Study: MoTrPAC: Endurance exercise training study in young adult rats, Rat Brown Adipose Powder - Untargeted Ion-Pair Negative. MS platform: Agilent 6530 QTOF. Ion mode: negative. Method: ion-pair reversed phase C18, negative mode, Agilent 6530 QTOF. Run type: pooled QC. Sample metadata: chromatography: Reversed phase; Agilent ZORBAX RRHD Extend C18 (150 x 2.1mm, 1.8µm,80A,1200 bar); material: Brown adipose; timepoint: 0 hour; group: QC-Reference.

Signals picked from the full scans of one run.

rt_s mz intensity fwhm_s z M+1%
811 691.039 4.8e3 64 1 63
811 669.029 4.7e3 43 - -
811 781.049 3.8e3 48 - -
811 765.045 3.8e3 42 - -
811 607.030 3.8e3 13 - -
811 811.052 3.2e3 20 - -
811 706.046 2.9e3 33 - -
811 660.042 2.8e3 43 - -
811 630.032 2.6e3 33 - -
811 632.028 2.6e3 48 - -
811 714.040 2.6e3 41 - -
811 497.013 2.2e3 19 - -
811 786.051 2.2e3 23 - -
811 453.001 2.1e3 16 - -
811 514.014 2.1e3 12 - -
811 859.054 2.0e3 48 - -
812 701.037 4.9e3 53 - -
812 729.041 4.8e3 51 1 54
812 715.042 4.7e3 47 - -
812 737.042 4.3e3 56 - -
812 615.023 4.2e3 24 - -
812 573.016 4.0e3 26 - -
812 747.044 4.0e3 50 - -
812 523.007 3.8e3 23 - -
812 787.045 3.7e3 49 - -
812 531.013 3.5e3 16 1 45
812 777.045 3.4e3 26 1 67
812 634.039 3.1e3 35 - -
812 616.033 2.9e3 47 - -
812 690.044 2.9e3 32 - -
812 656.045 2.8e3 23 - -
812 849.060 2.2e3 27 1 79
812 814.055 2.0e3 35 - -
812 391.287 1.9e3 15 - -
812 839.054 1.9e3 20 - -
813 727.035 5.2e3 57 - -
813 683.036 5.0e3 52 - -
813 741.042 4.8e3 59 1 55
813 733.040 4.3e3 45 - -
813 464.302 3.2e3 4 - -
813 666.035 3.1e3 41 - -
813 685.032 2.9e3 19 - -
813 686.043 2.8e3 33 - -
813 704.052 2.5e3 24 - -
813 792.054 2.5e3 33 - -
813 854.055 2.4e3 42 - -
813 483.005 2.4e3 15 - -
813 736.053 2.3e3 50 - -
813 481.010 2.1e3 12 - -
813 606.035 2.1e3 34 - -
813 804.065 1.8e3 17 - -
814 695.033 4.5e3 56 1 63
814 507.008 2.7e3 24 - -
814 758.050 2.6e3 43 - -
814 784.059 2.5e3 39 - -
814 416.276 2.4e3 7 - -
814 467.007 1.8e3 14 - -
815 447.134 7.3e3 5 - -
815 709.038 5.4e3 51 1 53
815 661.038 4.7e3 54 - -
815 779.050 3.8e3 43 - -
815 787.055 3.4e3 8 1 73
815 760.045 3.1e3 27 - -
815 628.035 3.1e3 28 - -
815 702.046 3.0e3 43 - -
815 658.038 3.0e3 21 - -
815 311.222 2.9e3 7 - -
815 712.045 2.9e3 23 - -
815 724.046 2.8e3 49 - -
815 654.038 2.8e3 29 - -
815 748.049 2.7e3 46 - -
815 708.049 2.7e3 28 - -
815 648.037 2.6e3 42 - -
815 532.110 2.6e3 4 - -
815 752.057 2.5e3 8 - -
815 650.034 2.5e3 26 - -
815 836.062 2.0e3 36 - -
815 610.029 2.0e3 18 - -
815 794.064 1.8e3 13 - -
816 721.043 4.2e3 42 1 67
816 510.129 3.4e3 4 - -
816 694.044 3.0e3 49 - -
816 756.051 2.5e3 44 - -
816 774.056 2.4e3 14 - -
816 776.046 2.3e3 33 - -
816 865.063 2.1e3 22 1 67
817 719.034 3.8e3 31 - -
817 761.045 3.4e3 56 - -
817 703.036 3.3e3 16 - -
817 648.028 3.1e3 17 - -
817 795.053 3.0e3 12 - -
817 539.012 2.8e3 21 1 41
817 664.355 2.6e3 6 - -
817 608.031 2.3e3 10 - -
817 804.052 2.3e3 28 - -
817 812.055 2.2e3 7 - -
817 820.057 2.0e3 35 - -
817 808.058 2.0e3 24 - -
817 620.030 1.7e3 9 - -
818 445.200 3.7e3 5 - -
818 573.009 3.1e3 15 - -
818 642.040 3.0e3 19 - -
818 545.012 2.9e3 10 - -
818 678.043 2.8e3 36 - -
818 688.039 2.8e3 12 - -
818 809.050 2.5e3 25 - -
818 790.049 2.4e3 26 - -
818 838.060 2.0e3 37 - -
818 802.049 1.9e3 33 - -
819 309.207 3.7e3 5 - -
819 667.029 3.6e3 26 - -
819 430.292 3.5e3 6 - -
819 640.038 2.9e3 43 - -
819 559.010 2.7e3 14 - -
819 626.030 2.6e3 18 - -
819 682.039 2.6e3 40 - -
819 815.060 2.4e3 15 - -
819 812.040 2.3e3 21 - -
819 578.021 2.1e3 7 - -
819 780.045 2.1e3 8 - -
819 782.054 2.0e3 33 - -
819 828.050 2.0e3 9 - -
819 871.068 1.8e3 16 - -
820 699.039 3.6e3 58 - -
820 728.041 3.4e3 25 - -
820 690.042 2.8e3 10 - -
820 662.041 2.5e3 10 - -
820 716.053 2.4e3 14 - -
820 768.055 2.3e3 16 - -
820 800.058 2.1e3 19 - -
820 816.057 2.1e3 31 - -
820 824.059 1.8e3 25 - -
820 954.253 1.7e3 42 - -
821 713.035 4.6e3 57 - -
821 359.185 4.6e3 5 - -
821 459.092 3.1e3 4 - -
821 535.007 2.7e3 11 - -
821 644.033 2.7e3 15 - -
821 738.051 2.4e3 31 - -
821 570.017 2.0e3 15 - -
822 1166.696 7.5e3 52 - -
822 717.032 2.9e3 13 - -
822 742.044 2.8e3 22 - -
822 798.056 2.2e3 19 - -
822 738.042 2.2e3 18 - -
822 830.062 2.0e3 33 - -
822 606.024 1.8e3 8 - -
823 715.032 3.6e3 15 - -
823 565.012 2.7e3 11 - -
823 696.036 2.3e3 19 - -
823 802.064 1.8e3 5 - -
823 832.061 1.8e3 47 - -
824 677.029 3.4e3 13 - -
824 641.025 2.9e3 10 - -
824 652.028 2.5e3 13 - -
824 772.052 2.4e3 45 - -
824 766.050 2.3e3 21 - -
824 788.046 1.8e3 16 - -
824 847.047 1.8e3 15 - -
824 822.059 1.8e3 35 - -
824 827.043 1.8e3 19 - -
825 661.026 3.2e3 13 - -
825 699.021 3.1e3 14 - -
825 740.046 2.9e3 51 - -
825 734.037 2.6e3 11 - -
825 639.024 2.5e3 14 - -
825 621.016 2.4e3 17 - -
825 795.046 2.4e3 10 - -
825 768.062 2.3e3 14 - -
825 658.046 2.2e3 5 - -
825 505.006 2.1e3 10 - -
825 732.048 2.1e3 16 - -
826 525.343 5.2e3 6 - -
826 621.362 4.6e3 6 - -
826 141.017 4.4e3 7 - -
826 700.040 2.2e3 17 - -
826 616.023 2.2e3 12 - -
826 456.996 2.1e3 8 - -
826 472.253 2.1e3 22 - -
826 445.302 2.1e3 4 - -
826 810.059 2.0e3 31 - -
826 580.391 1.9e3 8 - -
827 231.944 6.8e3 81 - -
827 515.314 5.3e3 4 1 41
827 796.495 5.3e3 6 1 51
827 782.479 4.5e3 4 - -
827 62.987 2.2e3 57 - -
827 798.048 1.9e3 17 - -
827 614.023 1.8e3 10 - -
828 665.023 2.9e3 16 - -
828 712.412 2.8e3 7 - -
828 834.054 2.5e3 28 - -
828 806.058 2.3e3 21 - -
828 583.015 2.1e3 13 - -
828 688.045 2.0e3 15 - -
828 818.060 1.8e3 18 - -
829 525.270 7.3e3 5 1 27
829 323.186 3.6e3 5 - -
829 605.008 3.0e3 10 - -
829 749.053 2.8e3 14 - -
